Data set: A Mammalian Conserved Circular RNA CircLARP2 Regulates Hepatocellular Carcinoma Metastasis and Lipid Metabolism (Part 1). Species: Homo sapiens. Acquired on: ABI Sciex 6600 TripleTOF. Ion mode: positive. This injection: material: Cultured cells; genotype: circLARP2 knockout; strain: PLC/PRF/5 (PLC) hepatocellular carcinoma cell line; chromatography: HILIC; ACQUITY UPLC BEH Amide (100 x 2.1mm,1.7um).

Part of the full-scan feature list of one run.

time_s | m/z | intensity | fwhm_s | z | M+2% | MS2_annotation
254 | 501.942 | 5.4e4 | 4 | 1 | 44 |
254 | 701.892 | 2.4e4 | 5 | 1 | 16 |
254 | 795.869 | 2.1e4 | 4 | 1 | 59 |
254 | 403.966 | 3.5e5 | 4 | 1 | 24 |
254 | 305.989 | 2.8e5 | 5 | 1 | 21 |
254 | 768.967 | 8.1e4 | 4 | 1 | 52 |
255 | 208.012 | 7.6e5 | 5 | 1 | 12 |
255 | 475.038 | 1.6e5 | 4 | 1 | 22 |
255 | 670.990 | 6.3e4 | 3 | 1 | 45 |
255 | 573.013 | 3.0e4 | 3 | 1 | 31 |
255 | 509.021 | 2.6e4 | 5 | 1 | 33 |
256 | 377.062 | 1.6e5 | 4 | 1 | 20 |
256 | 742.062 | 2.7e4 | 3 | 1 | 50 |
256 | 842.038 | 2.1e4 | 3 | - | - |
257 | 546.110 | 1.7e5 | 3 | 1 | 25 |
257 | 580.095 | 3.5e4 | 4 | 1 | 33 |
259 | 166.085 | 3.1e4 | 11 | - | - |
259 | 260.052 | 2.0e5 | 4 | 1 | 6 |
259 | 120.080 | 6.7e4 | 11 | - | - | C8H10N+
261 | 189.134 | 1.4e5 | 4 | 1 | - | C7H17N4O2+
262 | 306.213 | 3.0e5 | 5 | 1 | 1 |
263 | 156.041 | 7.3e5 | 7 | 1 | 6 |
264 | 273.121 | 5.2e5 | 5 | 1 | 7 |
264 | 118.086 | 1.3e6 | 7 | 1 | - |
264 | 235.164 | 1.4e5 | 4 | 1 | - |
265 | 257.146 | 2.2e5 | 5 | 1 | - |
266 | 86.096 | 4.4e5 | 8 | 1 | - |
266 | 132.101 | 3.7e5 | 8 | 1 | 1 |
266 | 140.067 | 4.8e4 | 7 | 1 | 1 |
268 | 278.064 | 1.0e5 | 7 | - | - |
268 | 240.108 | 2.7e4 | 7 | 1 | - |
270 | 218.137 | 2.1e6 | 4 | 1 | - |
271 | 159.064 | 4.0e4 | 4 | 1 | - |
272 | 204.086 | 5.1e4 | 7 | 1 | - | C8H14NO5+
272 | 138.054 | 3.1e4 | 7 | 1 | - |
272 | 186.075 | 2.9e4 | 8 | 1 | - |
272 | 244.078 | 6.7e4 | 8 | 1 | 2 |
273 | 260.052 | 1.5e5 | 9 | 1 | 9 |
274 | 220.118 | 3.4e5 | 6 | 1 | 1 | pantothenic acid, C9H17NO5 [M+H]+
274 | 258.073 | 2.2e5 | 6 | 1 | - |
274 | 242.099 | 1.2e5 | 6 | 1 | - |
274 | 202.106 | 2.1e4 | 7 | 1 | - |
276 | 150.057 | 1.4e5 | 9 | - | - | Methionine, C5H11NO2S [M+H]+
276 | 133.031 | 1.1e5 | 9 | 1 | - |
276 | 104.052 | 3.7e4 | 9 | 1 | - | C4H10NS+
277 | 137.070 | 1.0e6 | 10 | 1 | - |
277 | 120.101 | 4.6e4 | 12 | 1 | - | C5H14NO2+
281 | 282.120 | 2.0e4 | 5 | 1 | - | C11H16N5O4+
283 | 162.075 | 3.0e5 | 5 | 1 | 1 | C6H12NO4+
283 | 130.049 | 1.0e5 | 5 | 1 | - |
283 | 116.070 | 8.1e4 | 5 | 1 | - |
283 | 84.043 | 5.8e4 | 5 | 1 | - | C4H6NO+
283 | 145.049 | 3.8e4 | 5 | 1 | - |
283 | 206.039 | 2.4e4 | 4 | 1 | - |
284 | 222.013 | 6.7e4 | 5 | 1 | 8 |
285 | 636.035 | 3.0e4 | 2 | - | - |
285 | 421.036 | 2.3e4 | 4 | - | - |
286 | 237.987 | 4.6e5 | 4 | 1 | 13 |
286 | 437.010 | 5.8e4 | 3 | 1 | 22 |
286 | 417.963 | 2.3e4 | 3 | 1 | 20 |
286 | 335.964 | 8.1e4 | 4 | 1 | 22 |
286 | 176.874 | 4.3e4 | 6 | - | - |
286 | 225.969 | 3.1e4 | 5 | 1 | 19 |
287 | 433.939 | 8.7e4 | 4 | 1 | 31 |
287 | 727.868 | 4.6e4 | 4 | 1 | 53 |
287 | 629.891 | 4.2e4 | 3 | 1 | 47 |
289 | 532.840 | 5.0e4 | 5 | 1 | - |
289 | 1018.726 | 2.0e4 | 4 | - | - |
290 | 234.916 | 2.3e6 | 6 | 1 | 18 |
290 | 332.893 | 1.5e6 | 5 | 1 | 26 |
290 | 626.823 | 8.8e5 | 5 | 1 | 46 |
290 | 528.846 | 7.6e5 | 5 | 1 | 43 |
290 | 430.869 | 2.1e5 | 5 | 1 | 37 |
290 | 724.798 | 7.9e4 | 5 | 1 | 56 |
290 | 630.819 | 7.6e4 | 5 | 1 | 14 |
290 | 822.774 | 5.0e4 | 5 | 1 | 73 |
290 | 336.889 | 3.8e4 | 5 | - | - |
290 | 920.748 | 3.5e4 | 5 | 1 | 71 |
290 | 238.914 | 2.9e4 | 5 | 1 | - |
290 | 136.939 | 9.8e5 | 8 | 1 | 14 |
291 | 708.823 | 6.6e4 | 4 | 1 | 54 |
291 | 806.800 | 4.8e4 | 3 | - | - |
291 | 808.797 | 2.8e4 | 3 | 1 | 27 |
291 | 614.845 | 2.5e4 | 5 | 1 | 11 |
291 | 683.876 | 2.5e4 | 3 | 1 | 55 |
291 | 904.773 | 2.3e4 | 3 | 1 | 68 |
292 | 610.849 | 3.1e5 | 3 | 1 | 40 |
292 | 512.873 | 2.7e5 | 3 | 1 | 36 |
292 | 414.896 | 2.4e5 | 4 | 1 | 28 |
292 | 389.949 | 3.8e4 | 4 | - | - |
292 | 790.827 | 3.3e4 | 3 | 1 | 55 |
292 | 316.919 | 6.7e5 | 4 | 1 | 18 |
292 | 594.875 | 2.3e5 | 3 | 1 | 33 |
292 | 496.898 | 2.3e5 | 3 | 1 | 27 |
292 | 692.851 | 5.8e4 | 3 | 1 | 44 |
292 | 291.974 | 4.1e4 | 4 | - | - |
292 | 774.853 | 4.0e4 | 3 | 1 | 46 |
292 | 437.969 | 3.4e4 | 3 | 1 | - |
292 | 667.903 | 2.9e4 | 3 | 1 | 50 |
292 | 569.927 | 2.7e4 | 3 | - | - |
292 | 573.902 | 2.1e4 | 3 | - | - |
293 | 218.943 | 6.5e5 | 4 | 1 | 13 |
293 | 578.900 | 2.6e5 | 3 | 1 | 29 |
293 | 257.992 | 1.7e5 | 4 | 1 | 13 |
293 | 193.997 | 1.7e5 | 5 | 1 | 16 |
293 | 398.921 | 1.4e5 | 4 | 1 | 22 |
293 | 373.975 | 7.9e4 | 3 | 1 | 23 |
293 | 676.876 | 5.6e4 | 3 | 1 | 40 |
293 | 635.957 | 5.0e4 | 3 | 1 | 33 |
293 | 553.956 | 4.6e4 | 3 | - | - |
293 | 651.930 | 3.9e4 | 3 | - | - |
293 | 758.880 | 3.9e4 | 3 | 1 | 41 |
293 | 275.999 | 2.9e4 | 3 | - | - |
293 | 557.926 | 2.8e4 | 3 | 1 | 34 |
293 | 165.054 | 2.0e4 | 5 | - | - |
294 | 300.946 | 5.4e5 | 4 | 1 | 12 |
294 | 562.928 | 3.0e5 | 4 | 1 | 20 |
294 | 480.923 | 2.4e5 | 4 | - | - |
294 | 358.002 | 1.1e5 | 4 | 1 | 16 |
294 | 242.018 | 9.5e4 | 4 | 1 | 8 |
294 | 660.901 | 7.7e4 | 3 | 1 | 31 |
294 | 619.984 | 5.8e4 | 4 | 1 | 27 |
294 | 537.981 | 5.1e4 | 3 | - | - |
294 | 742.906 | 4.9e4 | 3 | 1 | 31 |
294 | 421.995 | 3.6e4 | 4 | 1 | - |
294 | 541.953 | 3.1e4 | 3 | - | - |
294 | 840.881 | 2.4e4 | 3 | - | - |
294 | 182.080 | 2.3e4 | 6 | 1 | - |
295 | 464.949 | 2.9e5 | 4 | 1 | 16 |
295 | 382.947 | 1.1e5 | 4 | 1 | 14 |
295 | 644.930 | 1.0e5 | 4 | 1 | - |
295 | 178.023 | 8.9e4 | 4 | - | - |
295 | 726.931 | 7.2e4 | 4 | 1 | 23 |
295 | 604.010 | 7.2e4 | 4 | 1 | 17 |
295 | 808.934 | 4.2e4 | 4 | 1 | - |
295 | 406.022 | 3.8e4 | 4 | 1 | - |
295 | 890.933 | 3.7e4 | 4 | 1 | 24 |
295 | 482.920 | 3.6e4 | 5 | 1 | - |
295 | 824.907 | 3.4e4 | 4 | - | - |
295 | 906.913 | 2.4e4 | 3 | 1 | 37 |
295 | 701.985 | 2.2e4 | 4 | - | - |
295 | 202.968 | 4.2e5 | 5 | 1 | 6 |
295 | 546.952 | 4.0e5 | 4 | 1 | 13 |
295 | 628.955 | 1.4e5 | 4 | 1 | 16 |
295 | 342.029 | 1.3e5 | 4 | 1 | - |
295 | 710.957 | 1.0e5 | 4 | 1 | 18 |
295 | 226.045 | 9.6e4 | 5 | 1 | - |
295 | 120.965 | 7.0e4 | 5 | - | - |
295 | 792.959 | 6.6e4 | 4 | 1 | 19 |
295 | 506.032 | 4.9e4 | 4 | 1 | - |
295 | 510.006 | 3.3e4 | 4 | - | - |
295 | 686.011 | 2.5e4 | 4 | 1 | - |
295 | 768.017 | 2.1e4 | 2 | - | - |
296 | 284.971 | 8.6e5 | 5 | 1 | 6 |
296 | 530.980 | 6.6e5 | 5 | 1 | 8 |
296 | 448.978 | 4.6e5 | 5 | 1 | 7 |
296 | 366.972 | 1.3e5 | 6 | 1 | 8 |
296 | 162.049 | 1.1e5 | 5 | 1 | - |
296 | 588.036 | 8.4e4 | 4 | 1 | 11 |
296 | 874.964 | 5.8e4 | 4 | 1 | 19 |
296 | 670.037 | 3.2e4 | 4 | - | - |
296 | 956.965 | 3.1e4 | 4 | 1 | 23 |
296 | 752.039 | 2.7e4 | 3 | 1 | - |
296 | 1038.966 | 2.0e4 | 3 | - | - |
297 | 612.982 | 2.4e5 | 5 | 1 | 10 |
297 | 694.984 | 1.8e5 | 5 | 1 | 9 |
297 | 326.054 | 1.7e5 | 5 | 1 | - |
297 | 776.987 | 1.2e5 | 5 | 1 | 12 |
297 | 572.061 | 1.1e5 | 5 | 1 | 4 |
297 | 490.059 | 6.0e4 | 5 | 1 | - |
297 | 390.049 | 4.7e4 | 5 | 1 | - |
297 | 494.033 | 3.5e4 | 5 | 1 | - |
297 | 858.989 | 1.2e5 | 5 | 1 | 13 |
297 | 940.992 | 6.3e4 | 5 | 1 | 17 |
297 | 1022.994 | 4.3e4 | 5 | 1 | 16 |
297 | 654.065 | 4.3e4 | 6 | 1 | - |
297 | 736.064 | 3.3e4 | 5 | 1 | - |
297 | 859.987 | 3.1e4 | 4 | 1 | - |
297 | 818.067 | 2.5e4 | 5 | 1 | - |
297 | 900.074 | 2.1e4 | 5 | 1 | - |
298 | 204.122 | 1.1e5 | 5 | 1 | - | Acetylcarnitine, C9H17NO4 [M+H]+
298 | 242.077 | 9.7e4 | 5 | 1 | 10 |
298 | 265.109 | 7.0e4 | 7 | - | - | C12H17N4OS+
298 | 183.004 | 2.8e4 | 5 | - | - |
298 | 1104.998 | 2.4e4 | 5 | 1 | 25 |
298 | 122.071 | 2.4e4 | 6 | - | - |
298 | 324.082 | 2.0e4 | 4 | - | - |
299 | 308.106 | 7.2e4 | 5 | 1 | - |
299 | 167.030 | 6.3e4 | 5 | 1 | - |
299 | 554.116 | 4.0e4 | 5 | 1 | - |
299 | 205.067 | 3.6e4 | 15 | 1 | - |
299 | 472.110 | 2.6e4 | 5 | 1 | - |
299 | 636.116 | 2.6e4 | 5 | - | - |
299 | 390.108 | 2.1e4 | 5 | - | - |
299 | 226.103 | 1.4e5 | 5 | 1 | - |
303 | 351.000 | 3.6e5 | 28 | - | - |
303 | 270.001 | 2.3e5 | 29 | - | - |
303 | 517.009 | 1.0e5 | 25 | - | - |
303 | 884.515 | 5.4e4 | 5 | - | - |
303 | 434.006 | 2.3e5 | 26 | 1 | - |
303 | 763.017 | 4.5e4 | 24 | - | - |
304 | 515.006 | 5.0e6 | 24 | - | - |
304 | 597.009 | 2.0e6 | 24 | - | - |
304 | 679.012 | 1.6e6 | 23 | 1 | - |
306 | 324.039 | 1.9e5 | 5 | - | - |
306 | 570.046 | 1.8e5 | 5 | 1 | - |
306 | 160.033 | 1.1e5 | 5 | 1 | - |
306 | 488.045 | 8.3e4 | 5 | 1 | 10 |
306 | 652.047 | 8.0e4 | 4 | 1 | - |
306 | 734.050 | 7.4e4 | 5 | 1 | - |
306 | 816.054 | 5.9e4 | 5 | 1 | - |
306 | 898.056 | 5.3e4 | 5 | 1 | - |
306 | 980.059 | 2.9e4 | 5 | 1 | - |
306 | 829.535 | 2.5e4 | 5 | 1 | - |
307 | 598.012 | 2.3e5 | 25 | - | - |
307 | 1062.059 | 2.6e4 | 4 | 1 | - |
307 | 720.011 | 7.9e4 | 19 | - | - |
307 | 843.516 | 5.9e4 | 20 | - | - |
308 | 927.022 | 4.0e4 | 21 | - | - |
308 | 1049.024 | 2.8e4 | 20 | - | - |
309 | 502.023 | 1.4e5 | 3 | 1 | 4 |
310 | 584.025 | 1.6e5 | 4 | 1 | 5 |
310 | 666.029 | 1.2e5 | 3 | 1 | 6 |
310 | 338.018 | 1.2e5 | 3 | 1 | - |
310 | 748.031 | 1.1e5 | 3 | 1 | 5 |
310 | 830.032 | 6.9e4 | 3 | 1 | 8 |
310 | 420.022 | 6.9e4 | 3 | - | - |
310 | 174.013 | 6.6e4 | 3 | - | - |
310 | 912.034 | 6.1e4 | 3 | 1 | 9 |
310 | 688.010 | 4.5e4 | 3 | 1 | - |
310 | 277.998 | 4.3e4 | 3 | - | - |
310 | 606.005 | 3.9e4 | 3 | 1 | - |
310 | 770.013 | 3.8e4 | 3 | 1 | - |
310 | 852.013 | 3.6e4 | 3 | 1 | - |
310 | 877.526 | 2.7e4 | 3 | - | - |
310 | 836.524 | 2.7e4 | 4 | 2 | - |
310 | 1076.042 | 2.6e4 | 4 | 1 | 9 |
310 | 754.523 | 2.5e4 | 3 | - | - |
310 | 959.529 | 2.5e4 | 3 | 2 | - |
310 | 795.520 | 2.4e4 | 4 | 2 | - |
310 | 934.014 | 2.3e4 | 4 | 1 | 12 |
310 | 442.003 | 2.2e4 | 3 | - | - |
310 | 1016.019 | 2.0e4 | 3 | - | - |
310 | 524.002 | 2.1e4 | 5 | - | - |
311 | 638.008 | 2.5e4 | 21 | - | - |
312 | 843.018 | 1.4e6 | 21 | 1 | - |
312 | 925.020 | 7.3e5 | 20 | 1 | - |
312 | 1131.029 | 2.2e4 | 18 | - | - |
312 | 516.008 | 5.3e5 | 24 | - | - |
313 | 1089.025 | 2.8e5 | 19 | 1 | 6 |
313 | 762.017 | 1.9e5 | 23 | - | - |
313 | 187.998 | 7.8e4 | 29 | 1 | - |
313 | 599.012 | 5.9e4 | 24 | - | - |
313 | 681.013 | 5.8e4 | 25 | - | - |
313 | 271.001 | 5.6e4 | 23 | 1 | - |
313 | 967.023 | 3.1e4 | 20 | - | - |
313 | 803.014 | 2.8e4 | 19 | - | - |
313 | 649.988 | 2.8e4 | 12 | - | - |
314 | 884.520 | 7.5e4 | 18 | - | - |
314 | 1130.527 | 4.2e4 | 18 | - | - |
314 | 761.512 | 3.6e4 | 19 | - | - |
314 | 1171.528 | 3.6e4 | 18 | - | - |
314 | 731.992 | 2.7e4 | 17 | - | - |
314 | 292.959 | 2.5e4 | 7 | - | - |
314 | 936.998 | 2.2e4 | 14 | - | - |
314 | 1171.027 | 1.7e5 | 19 | - | - |
314 | 1008.027 | 1.2e5 | 21 | 1 | - |
314 | 966.522 | 7.2e4 | 18 | 1 | - |
314 | 925.521 | 6.6e4 | 19 | 1 | - |
314 | 845.020 | 6.0e4 | 22 | 1 | 4 |
314 | 1007.523 | 5.6e4 | 19 | 1 | - |
314 | 1089.527 | 4.7e4 | 18 | 2 | - |
314 | 720.513 | 3.9e4 | 18 | - | - |
314 | 772.994 | 2.5e4 | 16 | - | - |
314 | 854.995 | 2.4e4 | 15 | 1 | - |
314 | 813.994 | 2.3e4 | 16 | 2 | - |
314 | 895.995 | 2.3e4 | 14 | 1 | - |
314 | 978.000 | 2.0e4 | 15 | 1 | - |
316 | 966.021 | 1.2e5 | 19 | - | - |
316 | 1130.023 | 7.6e4 | 18 | - | - |
316 | 802.015 | 1.5e5 | 19 | - | - |
316 | 884.017 | 1.4e5 | 19 | 1 | - |
316 | 1048.023 | 1.0e5 | 18 | - | - |
316 | 802.516 | 6.4e4 | 20 | - | - |
316 | 1048.526 | 5.4e4 | 18 | - | - |
316 | 1172.030 | 5.0e4 | 20 | 1 | - |
317 | 761.015 | 1.1e6 | 23 | - | - |
317 | 1007.023 | 5.9e5 | 20 | - | - |
318 | 433.003 | 2.7e6 | 25 | - | - |
318 | 186.995 | 2.0e6 | 30 | - | - |
318 | 271.003 | 4.3e4 | 11 | 1 | - |
319 | 268.998 | 4.6e6 | 28 | - | - |
319 | 352.003 | 3.7e4 | 28 | - | - |
320 | 104.991 | 3.7e5 | 32 | - | - |
322 | 608.988 | 2.8e4 | 20 | - | - |
322 | 649.992 | 2.4e4 | 8 | 2 | - |
324 | 1112.983 | 3.9e4 | 17 | 1 | - |
325 | 948.977 | 6.3e4 | 10 | 1 | 8 |
325 | 1030.983 | 5.2e4 | 17 | 1 | 11 |
325 | 690.989 | 2.4e4 | 16 | 1 | 6 |
325 | 866.976 | 7.5e4 | 8 | 1 | 8 |
325 | 567.985 | 3.6e4 | 16 | 1 | - |
326 | 784.974 | 7.9e4 | 10 | 1 | 6 |
326 | 530.978 | 4.4e4 | 12 | 1 | 12 |
326 | 448.975 | 2.8e4 | 12 | 1 | 11 |
327 | 702.971 | 7.9e4 | 10 | 1 | 6 |
327 | 538.965 | 8.2e4 | 11 | 1 | - |
327 | 620.968 | 8.1e4 | 9 | 1 | - |
327 | 284.971 | 4.3e4 | 12 | - | - |
327 | 661.969 | 2.1e4 | 7 | 1 | - |
328 | 292.958 | 9.4e4 | 11 | 1 | - |
329 | 456.962 | 5.3e4 | 11 | - | - |
329 | 374.959 | 4.1e4 | 11 | 1 | - |
329 | 128.953 | 8.5e4 | 8 | - | - |
329 | 226.987 | 3.4e4 | 12 | 1 | - |
329 | 202.969 | 2.4e4 | 13 | - | - |
329 | 726.931 | 2.0e4 | 5 | - | - |
331 | 544.032 | 2.9e4 | 4 | - | - |
331 | 298.024 | 1.7e5 | 4 | 1 | - |
331 | 321.984 | 2.4e4 | 4 | - | - |
332 | 327.052 | 1.8e5 | 3 | 1 | - |
332 | 660.135 | 2.8e4 | 3 | 1 | - |
333 | 356.077 | 3.7e5 | 4 | 1 | 1 |
333 | 134.018 | 2.0e5 | 5 | 1 | - |
333 | 245.048 | 9.0e4 | 4 | 1 | - |
333 | 467.104 | 7.7e4 | 4 | 1 | - |
333 | 689.163 | 7.2e4 | 3 | 1 | - |
333 | 578.134 | 6.6e4 | 3 | - | - |
333 | 285.039 | 4.8e4 | 4 | 1 | - |
333 | 256.978 | 3.7e4 | 5 | - | - |
333 | 549.107 | 2.3e4 | 3 | - | - |
333 | 234.995 | 2.2e4 | 6 | - | - |
333 | 396.069 | 2.1e4 | 5 | - | - |
334 | 335.093 | 4.0e4 | 5 | - | - |
334 | 620.154 | 3.7e4 | 3 | 1 | - |
334 | 731.183 | 2.8e4 | 3 | 1 | - |
335 | 509.126 | 3.6e4 | 3 | 1 | - |
335 | 551.146 | 3.2e4 | 4 | 1 | 3 |
335 | 662.177 | 2.1e4 | 3 | - | - |
335 | 482.139 | 1.8e5 | 5 | 1 | 3 |
335 | 287.068 | 1.1e5 | 6 | 1 | - |
335 | 635.192 | 1.0e5 | 4 | 1 | 4 |
335 | 440.118 | 6.7e4 | 5 | 1 | 3 |
335 | 788.240 | 6.6e4 | 4 | 1 | - |
335 | 498.113 | 3.0e4 | 5 | 1 | 10 |
335 | 593.168 | 2.8e4 | 4 | 1 | - |
335 | 170.032 | 2.6e4 | 8 | 1 | 13 |
335 | 651.164 | 2.3e4 | 5 | 1 | - |
335 | 941.292 | 2.1e4 | 3 | 1 | - |
335 | 804.212 | 2.0e4 | 4 | 1 | - |
336 | 132.076 | 1.6e6 | 6 | 1 | - | C4H10N3O2+
336 | 136.047 | 3.6e5 | 6 | 1 | - |
336 | 176.039 | 2.5e5 | 6 | 1 | - |
336 | 329.090 | 2.1e5 | 5 | - | - |
336 | 90.054 | 1.0e5 | 6 | 1 | - | C3H8NO2+
336 | 460.157 | 4.0e4 | 5 | 1 | - |
336 | 345.062 | 2.6e4 | 6 | - | - |
337 | 154.058 | 4.3e5 | 5 | - | - |
337 | 307.109 | 1.8e5 | 5 | 1 | 1 |
337 | 285.126 | 1.0e5 | 5 | 1 | - | C8H18N6NaO4+
337 | 263.144 | 4.9e4 | 5 | 1 | - | C8H19N6O4+
337 | 438.176 | 4.1e4 | 5 | 1 | - |
337 | 330.089 | 2.1e4 | 4 | 1 | - |
337 | 416.192 | 2.1e4 | 6 | 1 | - |
340 | 268.997 | 3.2e4 | 3 | - | - |
340 | 186.994 | 2.9e4 | 4 | - | - |
340 | 128.953 | 2.8e4 | 3 | - | - |
340 | 337.145 | 2.2e4 | 3 | - | - |
341 | 184.093 | 6.5e4 | 4 | 1 | - |
342 | 162.112 | 1.6e6 | 5 | 1 | 1 | C7H16NO3+
343 | 164.027 | 1.1e5 | 3 | 1 | 1 |
343 | 263.071 | 2.1e4 | 4 | 1 | - |
343 | 305.068 | 1.1e5 | 8 | 1 | 2 |
343 | 728.185 | 2.0e4 | 6 | 1 | 10 |
345 | 120.065 | 1.8e5 | 10 | 1 | - | C4H10NO3+
345 | 446.107 | 1.2e5 | 8 | 1 | 3 |
345 | 102.054 | 8.5e4 | 10 | 1 | - |
345 | 587.147 | 4.3e4 | 6 | 1 | 6 |
345 | 146.092 | 2.2e4 | 5 | 1 | - | 4-guanidinobutanoic acid, C5H11N3O2 [M+H]+
345 | 335.093 | 4.0e5 | 4 | 1 | 2 | C11H20NaO10+
345 | 351.068 | 1.7e5 | 5 | 1 | 7 |
345 | 164.028 | 1.2e5 | 13 | - | - |
345 | 74.059 | 9.7e4 | 11 | 1 | - |
347 | 144.101 | 9.9e4 | 5 | 1 | - | C7H14NO2+
347 | 455.107 | 2.1e4 | 7 | 1 | - |
348 | 197.089 | 5.1e4 | 7 | 1 | - |
348 | 269.038 | 4.2e4 | 5 | - | - |
348 | 291.020 | 3.4e4 | 5 | 1 | - |
348 | 173.028 | 2.6e4 | 6 | 1 | - |
349 | 129.065 | 3.4e5 | 6 | 1 | 1 | C5H9N2O2+
349 | 83.060 | 9.6e4 | 6 | 1 | - | C4H7N2+
349 | 247.056 | 5.4e4 | 5 | 1 | - |
352 | 156.076 | 3.4e4 | 8 | - | - |
353 | 184.072 | 2.5e4 | 8 | 1 | 9 |
354 | 148.042 | 3.1e4 | 7 | 1 | 5 | C5H10NO2S+
354 | 261.143 | 2.6e4 | 5 | 1 | - |
356 | 365.104 | 3.0e4 | 3 | 1 | - |
357 | 217.129 | 1.4e5 | 5 | 1 | 13 |
357 | 229.154 | 3.4e4 | 5 | 1 | - |
358 | 406.131 | 3.2e5 | 4 | 1 | 3 |
